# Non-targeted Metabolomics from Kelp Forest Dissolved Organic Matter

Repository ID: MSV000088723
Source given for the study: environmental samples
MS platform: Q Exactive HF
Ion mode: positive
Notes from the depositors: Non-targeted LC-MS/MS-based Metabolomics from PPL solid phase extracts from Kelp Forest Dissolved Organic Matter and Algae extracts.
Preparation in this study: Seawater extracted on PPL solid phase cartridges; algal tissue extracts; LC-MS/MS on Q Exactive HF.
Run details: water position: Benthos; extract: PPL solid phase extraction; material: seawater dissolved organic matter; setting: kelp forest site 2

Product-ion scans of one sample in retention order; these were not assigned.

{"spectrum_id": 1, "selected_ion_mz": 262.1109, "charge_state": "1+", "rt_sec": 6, "MZ": [73.048, 79.058, 91.058, 115.944, 116.886, 120.959, 221.085, 239.095], "rel_int": [49, 4, 52, 3, 3, 4, 11, 100]}

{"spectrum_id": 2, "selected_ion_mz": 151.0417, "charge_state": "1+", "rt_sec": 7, "MZ": [67.055, 73.047, 81.070, 91.058, 94.066, 95.050, 95.086, 100.936, 105.070, 109.065, 109.102, 123.044, 123.080, 151.041], "rel_int": [55, 45, 60, 55, 31, 39, 74, 59, 52, 66, 31, 33, 85, 100]}

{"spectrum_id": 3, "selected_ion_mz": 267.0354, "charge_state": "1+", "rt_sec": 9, "MZ": [73.047, 91.058, 211.027, 218.035, 225.043, 227.022, 229.002, 240.947, 247.013, 248.988, 251.004, 252.983, 265.020, 267.035], "rel_int": [100, 94, 6, 4, 7, 11, 40, 4, 7, 5, 7, 27, 21, 20]}

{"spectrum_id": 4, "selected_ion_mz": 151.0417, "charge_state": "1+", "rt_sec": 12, "MZ": [67.055, 69.071, 73.047, 75.044, 81.070, 91.058, 93.054, 95.086, 100.936, 105.071, 109.065, 109.102, 123.081, 151.041], "rel_int": [54, 30, 41, 36, 52, 34, 28, 66, 69, 37, 58, 41, 50, 100]}

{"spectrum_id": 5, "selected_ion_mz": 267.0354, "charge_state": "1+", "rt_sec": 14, "MZ": [73.047, 91.058, 211.027, 225.042, 227.023, 229.002, 240.947, 247.014, 248.990, 250.970, 251.005, 252.984, 265.020, 267.035], "rel_int": [100, 90, 6, 6, 11, 37, 4, 5, 5, 4, 8, 26, 21, 21]}

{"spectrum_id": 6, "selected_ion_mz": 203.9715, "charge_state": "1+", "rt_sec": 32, "MZ": [88.953, 119.987, 136.997, 137.997, 147.981, 156.008, 164.991, 165.992, 175.977, 186.061, 191.990, 192.987, 193.988, 203.972], "rel_int": [5, 6, 4, 13, 5, 6, 4, 27, 11, 6, 4, 7, 100, 12]}

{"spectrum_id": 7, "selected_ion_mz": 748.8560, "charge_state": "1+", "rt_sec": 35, "MZ": [90.977, 158.964, 204.957, 226.951, 272.944, 340.932, 408.919], "rel_int": [100, 44, 16, 61, 41, 8, 4]}

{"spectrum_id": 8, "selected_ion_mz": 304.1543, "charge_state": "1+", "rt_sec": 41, "MZ": [74.097, 96.081, 164.921, 222.236, 244.135, 246.149, 260.164, 262.180, 288.126, 288.162, 288.195], "rel_int": [4, 4, 100, 5, 4, 4, 4, 4, 8, 10, 3]}

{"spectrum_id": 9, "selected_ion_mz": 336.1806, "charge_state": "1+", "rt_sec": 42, "MZ": [74.097, 84.928, 138.932, 164.920, 208.133, 220.029, 303.337, 336.179], "rel_int": [17, 4, 4, 6, 5, 12, 5, 100]}

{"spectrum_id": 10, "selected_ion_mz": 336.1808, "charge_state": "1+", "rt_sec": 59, "MZ": [72.081, 74.097, 136.075, 146.060, 146.081, 224.067, 318.101, 336.180], "rel_int": [5, 11, 3, 6, 5, 5, 4, 100]}

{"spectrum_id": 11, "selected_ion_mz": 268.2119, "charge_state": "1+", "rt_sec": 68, "MZ": [57.071, 70.066, 74.097, 84.082, 194.119, 204.102, 208.134, 220.767, 222.080, 222.110, 250.108, 250.145, 250.182], "rel_int": [8, 4, 100, 3, 5, 4, 5, 8, 4, 3, 13, 4, 4]}

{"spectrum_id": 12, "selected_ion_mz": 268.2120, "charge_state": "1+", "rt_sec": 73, "MZ": [57.071, 74.097, 204.102, 250.106], "rel_int": [7, 100, 3, 8]}
